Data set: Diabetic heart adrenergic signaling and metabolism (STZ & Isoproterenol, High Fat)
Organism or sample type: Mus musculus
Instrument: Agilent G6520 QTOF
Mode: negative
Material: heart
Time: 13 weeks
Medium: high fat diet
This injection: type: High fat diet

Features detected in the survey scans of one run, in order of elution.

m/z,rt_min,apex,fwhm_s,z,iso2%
700.537,0.13,8.4e2,8,-,-
850.489,0.24,1.3e3,7,-,-
422.220,0.24,8.3e2,38,-,-
247.040,0.26,1.4e3,85,-,-
677.468,0.34,1.1e3,18,-,-
700.537,0.36,9.9e2,18,-,-
325.025,0.38,1.1e3,39,-,-
897.592,0.39,1.1e3,29,-,-
700.525,0.43,9.1e2,25,-,-
821.598,0.43,8.9e2,22,-,-
818.558,0.43,8.9e2,19,-,-
847.596,0.51,1.0e3,37,-,-
820.569,0.51,8.2e2,14,-,-
725.520,0.54,9.0e2,7,-,-
701.493,0.56,1.4e3,7,-,-
565.528,0.58,8.9e2,57,-,-
658.554,0.58,8.2e2,34,-,-
821.604,0.59,9.9e2,54,-,-
677.485,0.61,8.7e2,11,-,-
679.504,0.64,8.5e2,49,-,-
197.803,0.66,8.5e2,59,-,-
282.247,0.68,1.3e3,37,-,-
702.490,0.68,8.6e2,35,-,-
232.996,0.69,1.0e3,23,-,-
820.563,0.71,1.0e3,28,-,-
198.949,0.71,9.1e2,40,-,-
232.918,0.71,8.7e2,39,-,-
789.523,0.79,8.1e2,29,-,-
592.351,0.81,1.2e3,66,-,-
725.514,0.81,1.0e3,59,-,-
845.652,0.86,8.1e2,34,-,-
701.486,0.89,1.6e3,72,-,-
764.505,0.91,8.5e2,18,1,-
284.262,0.91,8.5e2,8,-,-
847.613,0.96,8.2e2,23,-,-
367.237,0.97,9.8e2,58,-,-
391.280,0.99,1.2e3,42,-,-
817.551,1.01,9.4e2,52,-,-
120.035,1.04,9.2e2,35,-,-
519.100,1.06,1.2e3,79,-,-
